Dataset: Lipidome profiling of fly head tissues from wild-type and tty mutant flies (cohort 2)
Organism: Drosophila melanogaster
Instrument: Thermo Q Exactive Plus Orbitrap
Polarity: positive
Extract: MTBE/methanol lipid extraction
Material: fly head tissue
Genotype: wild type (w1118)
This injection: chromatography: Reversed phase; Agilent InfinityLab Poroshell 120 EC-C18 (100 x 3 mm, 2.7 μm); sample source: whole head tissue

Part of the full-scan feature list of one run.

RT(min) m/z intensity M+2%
15.69 827.634 1.1e5 -
15.71 795.726 5.0e5 -
15.71 747.637 2.1e5 -
15.72 900.800 6.0e5 -
15.72 787.620 4.2e5 -
15.72 871.511 3.7e5 -
15.72 500.370 2.8e5 -
15.72 764.574 2.4e5 -
15.72 811.669 2.0e5 -
15.72 554.426 1.8e5 -
15.72 854.850 1.2e5 -
15.74 809.662 8.8e5 -
15.74 825.772 8.6e5 -
15.74 870.507 8.1e5 -
15.74 847.676 3.9e5 -
15.74 495.440 3.7e5 -
15.74 853.650 3.1e5 24
15.74 788.625 2.5e5 -
15.74 926.815 1.4e5 -
15.75 912.800 1.8e5 -
15.75 482.405 1.4e5 -
15.75 438.378 1.3e5 -
15.76 868.550 1.2e5 -
15.77 868.562 1.6e5 -
15.78 773.653 7.8e5 -
15.78 521.456 5.8e5 -
15.78 810.665 4.5e5 -
15.78 826.776 3.4e5 -
15.78 770.703 2.6e5 -
15.78 800.671 2.2e5 -
15.78 848.681 1.9e5 -
15.78 822.715 1.4e5 -
15.79 868.737 8.5e5 -
15.79 814.639 3.8e5 -
15.79 472.435 3.0e5 -
15.79 865.795 2.7e5 -
15.79 881.671 1.2e5 -
15.80 935.630 1.5e5 -
15.81 813.636 6.3e5 -
15.81 869.740 5.8e5 -
15.81 796.718 4.8e5 -
15.81 444.274 3.9e5 -
15.81 759.646 2.6e5 -
15.81 757.701 1.5e5 -
15.81 880.794 1.4e5 -
15.81 548.475 1.2e5 -
15.82 550.491 1.8e5 -
15.84 756.698 5.4e5 -
15.84 597.936 3.0e5 -
15.85 879.664 3.6e5 -
15.85 594.943 1.5e5 -
15.85 775.679 1.3e5 -
15.87 825.684 9.0e5 -
15.87 894.753 5.8e5 -
15.87 547.471 3.4e5 -
15.87 835.678 2.7e5 -
15.88 786.666 7.6e5 -
15.88 857.740 3.3e5 -
15.88 464.348 1.7e5 -
15.88 473.439 1.4e5 -
15.91 839.651 4.9e5 -
15.91 856.737 4.7e5 -
15.91 905.679 2.9e5 -
15.91 822.734 2.7e5 -
15.91 810.736 1.2e5 -
15.93 928.831 1.1e6 -
15.93 809.730 6.4e5 -
15.93 865.666 2.5e5 -
15.93 787.670 2.2e5 -
15.93 827.651 1.7e5 -
15.93 906.684 1.5e5 -
15.93 893.680 1.2e5 -
15.94 876.713 3.9e5 -
15.94 377.320 3.4e5 -
15.97 773.663 5.1e5 -
15.97 941.834 3.0e5 -
15.97 840.791 2.3e5 -
15.97 965.814 2.0e5 -
15.97 570.457 1.2e5 -
15.98 875.708 6.0e5 -
15.98 885.671 5.1e5 20
15.98 565.910 4.9e5 -
15.98 955.850 1.6e5 -
15.98 837.692 5.9e5 22
15.99 815.652 7.1e5 -
15.99 839.787 6.7e5 -
15.99 798.734 6.5e5 -
15.99 950.794 5.0e5 -
15.99 867.809 4.6e5 -
15.99 853.805 4.5e5 -
15.99 864.693 3.2e5 -
15.99 898.537 2.3e5 -
15.99 882.684 1.7e5 -
16.00 954.847 2.6e5 -
16.02 863.689 5.3e5 -
16.02 802.687 2.3e5 -
16.02 771.717 2.0e5 -
16.03 549.487 6.7e5 -
16.03 940.831 3.6e5 -
16.03 951.797 3.5e5 -
